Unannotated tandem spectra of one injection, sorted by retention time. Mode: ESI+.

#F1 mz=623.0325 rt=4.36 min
50-100%:
623.0325, 540.0068
15-50%:
558.0189, 477.9890, 475.9950, 455.9886, 393.9719

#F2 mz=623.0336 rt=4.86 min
50-100%:
623.0328, 540.0057
15-50%:
558.0179, 477.9893, 475.9957, 393.9702

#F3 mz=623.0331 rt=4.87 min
50-100%:
623.0320, 540.0068
15-50%:
558.0164, 477.9910, 393.9724

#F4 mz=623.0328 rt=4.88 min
50-100%:
623.0322, 540.0063
15-50%:
558.0164, 477.9902, 475.9940, 413.9762, 393.9711, 331.9528

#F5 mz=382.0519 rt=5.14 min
50-100%:
110.0716
15-50%:
382.0512
0-15%:
111.0750

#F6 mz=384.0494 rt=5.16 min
50-100%:
110.0717
15-50%:
384.0495, 382.0512
0-15%:
111.0740

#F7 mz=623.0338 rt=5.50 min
50-100%:
623.0331, 540.0065
15-50%:
558.0176, 477.9903, 475.9948, 455.9883, 415.9740, 393.9719

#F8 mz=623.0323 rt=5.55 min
50-100%:
623.0331, 540.0059
15-50%:
558.0170, 477.9911, 455.9883, 413.9792, 393.9710

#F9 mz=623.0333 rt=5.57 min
50-100%:
623.0311, 540.0054, 477.9881
15-50%:
558.0165, 475.9926, 455.9865, 393.9719

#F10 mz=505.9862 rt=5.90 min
50-100%:
505.9860, 124.0872
15-50%:
503.9889, 167.0928, 141.1137, 122.0716, 110.0716, 97.0638, 96.0561
0-15%:
473.9639, 296.8772, 294.8797, 210.0999, 194.1040, 168.0970, 125.0899

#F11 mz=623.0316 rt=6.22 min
50-100%:
623.0312, 540.0065
15-50%:
558.0151, 477.9873, 475.9926, 455.9866, 393.9713

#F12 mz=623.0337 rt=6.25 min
50-100%:
623.0317, 540.0060, 477.9884
15-50%:
558.0175, 413.9768, 393.9698

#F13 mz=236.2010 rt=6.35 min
50-100%:
236.2007
0-15%:
136.1117

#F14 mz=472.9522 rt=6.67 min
50-100%:
110.0714
0-15%:
472.9521, 200.9730, 198.9754, 120.0574, 98.0718

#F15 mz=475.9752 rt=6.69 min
50-100%:
110.0715
15-50%:
475.9752
0-15%:
473.9775, 111.0743, 98.0716

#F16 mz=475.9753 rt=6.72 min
50-100%:
110.0714
15-50%:
475.9751
0-15%:
473.9773, 111.0745, 98.0717

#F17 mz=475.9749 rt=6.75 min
50-100%:
110.0713
15-50%:
475.9744, 473.9761
0-15%:
111.0740, 98.0715

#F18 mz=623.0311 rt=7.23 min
50-100%:
623.0327, 540.0063
15-50%:
558.0162, 477.9893, 475.9938, 455.9872, 415.9721, 413.9743, 393.9701, 331.9529

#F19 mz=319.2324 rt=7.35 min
50-100%:
319.2325
15-50%:
188.1538
0-15%:
310.2262, 222.1851, 194.1551, 81.0706

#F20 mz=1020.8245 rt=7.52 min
50-100%:
362.0215, 360.0231
15-50%:
405.0276, 403.0289, 361.0260, 319.0154, 317.0175, 281.1039, 280.0972, 238.0988
0-15%:
475.8149, 473.8167, 404.0318, 395.9063, 363.0247, 318.0199, 266.0814, 225.0902

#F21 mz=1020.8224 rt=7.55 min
50-100%:
362.0211, 360.0229
15-50%:
405.0269, 403.0289, 363.0244, 361.0262, 319.0152, 317.0174, 281.1046, 280.0971, 266.0812, 238.0987
0-15%:
1002.8151, 922.8594, 406.0299, 404.0318, 225.0911, 223.0752

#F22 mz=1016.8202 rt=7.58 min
50-100%:
362.0209, 360.0227
15-50%:
405.0275, 403.0289, 319.0152, 317.0172, 281.1044, 238.0983
0-15%:
1002.8128, 1000.8161, 922.8568, 920.8584, 404.0327, 361.0257, 346.0071, 280.0967, 266.0812, 225.0917

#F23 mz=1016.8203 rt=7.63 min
50-100%:
362.0206, 360.0226
15-50%:
405.0268, 403.0285, 319.0147, 317.0166, 281.1040
0-15%:
1002.8123, 1000.8130, 920.8577, 404.0326, 361.0258, 346.0071, 280.0962, 266.0806, 238.0981, 225.0904, 223.0750

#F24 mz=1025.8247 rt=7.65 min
50-100%:
362.0204
15-50%:
405.0267, 403.0281, 363.0239, 360.0227, 319.0153, 238.0984
0-15%:
1004.8129, 924.8534, 406.0305, 404.0309, 361.0257, 320.0178, 317.0164, 281.1035, 280.0965, 266.0804, 225.0904

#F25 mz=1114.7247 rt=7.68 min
50-100%:
437.9154, 425.9160, 423.9173
15-50%:
1018.7603, 1016.7615, 1014.7653, 480.9235, 475.8141, 473.8171, 454.9425, 439.9136, 435.9183, 427.9144
0-15%:
1019.7629, 1017.7687, 452.9441, 426.9193, 356.9980

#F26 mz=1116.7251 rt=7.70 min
50-100%:
425.9156
15-50%:
1020.7579, 1018.7601, 1016.7607, 475.8139, 473.8154, 454.9420, 439.9146, 437.9151, 435.9170, 427.9136, 426.9195, 423.9174
0-15%:
1017.7629, 480.9219, 456.9413, 452.9438, 358.9966

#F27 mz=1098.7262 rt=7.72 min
50-100%:
439.9313, 437.9326
15-50%:
482.9364, 480.9383, 473.8159, 441.9297, 440.9342, 425.9161, 396.9262, 394.9271, 343.9911
0-15%:
1018.7681, 484.9349, 475.8135, 438.9362, 361.0134, 359.0144, 345.9899

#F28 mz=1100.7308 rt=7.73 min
50-100%:
439.9311
15-50%:
482.9367, 441.9295, 440.9345, 437.9327, 396.9252
0-15%:
484.9355, 480.9385, 475.8144, 473.8164, 438.9355, 425.9167, 398.9234, 394.9278, 361.0126, 359.0144, 345.9902, 343.9916

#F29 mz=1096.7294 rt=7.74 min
50-100%:
439.9310, 437.9325
15-50%:
482.9372, 480.9392, 441.9298, 396.9255, 394.9273, 359.0151
0-15%:
1018.7713, 475.8150, 473.8147, 440.9346, 438.9365, 425.9162, 361.0133, 345.9901, 343.9912, 316.0091

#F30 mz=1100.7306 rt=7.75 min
50-100%:
439.9316
15-50%:
482.9375, 441.9300, 440.9339, 437.9331, 396.9262
0-15%:
484.9355, 480.9392, 475.8136, 473.8159, 438.9357, 398.9233, 394.9273, 361.0129, 359.0146, 345.9902, 343.9917, 318.0070

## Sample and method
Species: Ianthella (sponge)
This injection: method: C18 reversed phase, positive ESI, Bruker ImpactII Qq-TOF; setting: Guam; material: frozen sponge tissue; extract: dichloromethane-methanol (1:1)
Data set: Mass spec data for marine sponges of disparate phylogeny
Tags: Marine sponge, Natural products
